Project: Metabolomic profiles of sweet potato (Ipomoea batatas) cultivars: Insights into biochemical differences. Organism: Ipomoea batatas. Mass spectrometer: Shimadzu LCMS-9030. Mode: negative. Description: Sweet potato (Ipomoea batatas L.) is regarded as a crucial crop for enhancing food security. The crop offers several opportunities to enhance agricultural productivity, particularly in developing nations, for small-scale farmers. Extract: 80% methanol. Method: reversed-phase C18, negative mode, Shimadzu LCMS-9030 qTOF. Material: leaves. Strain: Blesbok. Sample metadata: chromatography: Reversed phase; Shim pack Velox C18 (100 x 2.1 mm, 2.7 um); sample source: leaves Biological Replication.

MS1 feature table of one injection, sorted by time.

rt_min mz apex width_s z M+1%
4.22 738.2186 1.1e3 4 - -
4.22 417.0666 1.1e3 4 - -
4.22 711.2886 8.9e2 3 - -
4.22 395.0987 8.8e2 4 - -
4.22 525.2347 8.5e2 7 - -
4.23 569.2255 2.8e3 6 1 36
4.23 467.2139 2.7e3 4 1 41
4.23 312.1204 2.2e3 4 - -
4.23 335.1175 1.6e3 4 - -
4.23 595.2778 1.4e3 10 1 45
4.23 563.3084 1.3e3 10 - -
4.23 609.3132 1.3e3 8 - -
4.23 723.6297 1.2e3 1 - -
4.23 459.2612 1.2e3 3 - -
4.23 707.2941 1.2e3 11 - -
4.23 373.2601 8.7e2 7 - -
4.23 466.1810 2.1e3 5 - -
4.23 746.2775 1.9e3 4 - -
4.23 511.2556 1.4e3 5 - -
4.23 740.2337 1.4e3 11 - -
4.23 675.2666 1.4e3 6 - -
4.23 589.2328 1.3e3 5 - -
4.23 687.2642 1.3e3 4 - -
4.23 662.2553 9.7e2 15 - -
4.23 625.1921 8.8e2 5 - -
4.23 519.2433 8.5e2 9 - -
4.23 737.2152 2.5e3 4 - -
4.23 437.1468 2.4e3 5 1 39
4.23 749.2674 9.5e2 6 - -
4.23 770.2444 9.1e2 6 - -
4.23 563.2623 8.6e2 3 - -
4.23 693.2781 8.5e2 3 - -
4.24 617.2254 2.9e3 13 1 44
4.24 673.2525 1.4e3 7 1 50
4.24 623.3289 1.2e3 5 - -
4.24 685.2522 1.1e3 3 - -
4.24 761.2513 1.0e3 2 - -
4.24 637.2887 9.6e2 10 - -
4.24 313.1145 9.1e2 4 - -
4.24 547.2193 1.4e3 6 - -
4.24 775.2841 1.2e3 10 - -
4.24 385.0938 1.0e3 4 - -
4.24 595.2049 1.4e3 5 1 53
4.24 603.3041 1.3e3 4 - -
4.24 333.1022 1.0e3 2 - -
4.25 421.2071 1.2e3 6 - -
4.25 531.1156 1.2e3 28 - -
4.25 605.3186 1.2e3 7 - -
4.25 393.1231 9.6e2 6 - -
4.25 342.1928 9.2e2 4 - -
4.25 514.2067 8.6e2 5 - -
4.25 701.2825 1.9e3 5 - -
4.25 641.2490 1.5e3 4 - -
4.25 495.2164 8.4e2 2 - -
4.25 999.2591 8.4e2 3 - -
4.26 557.2618 1.2e3 6 - -
4.26 457.2450 1.1e3 7 - -
4.26 523.2198 9.7e2 7 - -
4.26 661.2522 1.9e3 19 - -
4.26 805.3331 1.2e3 4 - -
4.26 480.1989 8.7e2 8 - -
4.26 291.0915 1.6e3 4 - -
4.26 621.2511 1.5e3 7 - -
4.26 771.2523 9.9e2 6 - -
4.26 456.1638 8.7e2 4 - -
4.27 561.1963 1.3e3 6 - -
4.27 411.1696 1.0e3 3 - -
4.27 549.3285 9.4e2 9 - -
4.27 689.2471 8.4e2 5 - -
4.27 702.2865 8.4e2 5 - -
4.27 783.2568 2.8e3 7 1 46
4.27 959.2316 1.4e3 5 - -
4.27 400.9954 1.4e3 5 - -
4.27 953.1849 1.4e3 4 - -
4.27 781.0165 1.3e3 4 - -
4.27 561.2745 8.3e2 2 - -
4.28 545.2977 1.3e3 8 - -
4.28 474.2338 1.1e3 5 - -
4.28 620.2441 2.6e3 11 - -
4.28 751.2304 2.6e3 5 1 43
4.28 617.2637 2.0e3 5 1 43
4.29 457.1752 1.5e3 6 - -
4.29 657.2581 1.1e3 5 - -
4.29 757.2393 9.6e2 7 - -
4.29 397.1422 8.8e2 6 - -
4.29 537.3282 8.6e2 3 - -
4.29 449.1464 8.3e2 4 - -
4.29 547.3131 2.1e3 8 1 32
4.29 448.0051 1.1e3 4 - -
4.30 469.1757 2.7e3 5 1 28
4.30 505.2295 1.9e3 8 - -
4.30 545.2030 1.6e3 6 1 46
4.30 597.2212 1.2e3 12 - -
4.30 561.2796 9.6e2 1 - -
4.30 581.2163 1.7e3 20 - -
4.30 625.4195 8.4e2 3 - -
4.30 515.2441 2.2e3 3 - -
4.30 770.3048 1.9e3 4 1 45
4.30 699.2683 1.3e3 6 - -
4.30 318.1461 1.1e3 4 - -
4.31 589.1940 2.5e3 5 - -
4.31 775.2287 1.6e3 6 - -
4.31 533.2404 1.6e3 9 - -
4.31 712.3645 1.2e3 6 - -
4.31 789.2973 1.1e3 3 - -
4.31 621.3142 1.0e3 2 - -
4.31 160.0801 9.6e2 5 - -
4.31 641.3425 9.1e2 3 2 79
4.31 559.3150 8.4e2 6 - -
4.31 533.1609 8.9e2 3 - -
4.31 537.2257 2.4e3 6 - -
4.31 903.6674 1.5e3 4 - -
4.31 623.2304 1.1e3 4 - -
4.31 441.1612 9.5e2 2 - -
4.31 717.2778 8.6e2 3 - -
4.32 305.0624 3.1e3 6 - -
4.32 744.2621 1.7e3 5 - -
4.32 387.2025 1.6e3 4 - -
4.32 571.1828 1.0e3 4 - -
4.32 709.3958 9.4e2 4 - -
4.32 590.1976 9.2e2 5 - -
4.32 379.1086 8.5e2 2 - -
4.32 621.2204 3.0e3 6 1 55
4.32 371.0323 1.4e3 5 - -
4.32 707.3321 1.3e3 8 - -
4.32 601.1940 1.0e3 9 - -
4.32 425.1820 9.2e2 4 - -
4.32 453.2223 1.8e3 12 - -
4.32 966.6639 1.6e3 5 1 53
4.32 209.1182 1.4e3 4 - -
4.32 950.8557 1.2e3 2 - -
4.32 404.9703 1.1e3 7 - -
4.32 776.2317 8.4e2 4 - -
4.33 565.2374 1.4e3 5 - -
4.33 615.1735 1.4e3 5 1 48
4.33 733.2942 1.0e3 6 - -
4.33 709.8960 9.7e2 5 - -
4.33 711.3600 2.9e3 6 - -
4.33 952.6827 1.7e3 5 - -
4.33 950.8237 1.1e3 1 - -
4.33 468.1970 1.0e3 4 - -
4.33 583.2389 9.1e2 7 - -
4.33 561.1944 8.3e2 2 - -
4.34 621.2983 1.4e3 1 - -
4.34 571.2312 1.4e3 6 - -
4.34 669.2769 1.3e3 7 - -
4.34 410.0272 1.2e3 5 - -
4.34 531.2262 1.1e3 12 - -
4.34 623.2408 1.1e3 3 - -
4.34 385.0269 1.3e3 5 - -
4.34 495.1963 1.2e3 5 - -
4.34 648.2204 1.2e3 5 1 61
4.34 391.1965 1.1e3 6 - -
4.34 475.1562 9.4e2 6 - -
4.34 711.2674 3.1e3 5 - -
4.34 515.2546 2.1e3 5 - -
4.34 710.3496 1.9e3 6 - -
4.34 717.3037 1.8e3 1 - -
4.34 351.0502 1.6e3 5 - -
4.34 490.2804 1.5e3 5 1 49
4.34 400.1815 1.3e3 4 - -
4.35 447.2240 1.6e3 9 - -
4.35 381.0628 1.5e3 6 1 33
4.35 412.1444 1.2e3 5 - -
4.35 571.2410 1.1e3 4 - -
4.35 461.2033 1.0e3 3 - -
4.35 793.2418 9.5e2 4 - -
4.35 785.3650 8.9e2 4 - -
4.35 467.1935 1.9e3 5 - -
4.35 597.2823 1.1e3 5 - -
4.35 571.2222 1.0e3 2 - -
4.35 659.2721 9.8e2 11 - -
4.35 417.2136 2.4e3 4 1 25
4.35 712.2716 1.5e3 4 - -
4.35 563.2476 1.1e3 7 - -
4.36 399.1792 2.7e3 5 - -
4.36 533.2978 1.1e3 8 - -
4.36 390.1928 3.2e3 6 - -
4.36 483.2010 2.2e3 8 1 41
4.36 573.2362 1.8e3 8 - -
4.36 477.1808 1.8e3 5 - -
4.36 385.0939 1.0e3 6 - -
4.36 615.2502 9.3e2 2 - -
4.37 675.2766 1.7e3 3 - -
4.37 737.2811 1.5e3 6 1 50
4.37 524.1879 8.7e2 5 - -
4.37 724.2396 2.8e3 5 1 62
4.37 785.3733 8.6e2 2 - -
4.37 429.1996 8.4e2 3 - -
4.38 381.0112 1.5e3 2 - -
4.38 437.2225 1.2e3 3 - -
4.38 683.2720 1.1e3 5 - -
4.38 506.2325 8.3e2 6 - -
4.38 667.2885 1.7e3 8 - -
4.38 458.1870 1.4e3 5 - -
4.38 507.2474 1.2e3 1 - -
4.38 950.3476 1.0e3 2 - -
4.38 781.2718 1.5e3 5 - -
4.38 541.2666 1.4e3 6 - -
4.38 367.1531 9.5e2 6 - -
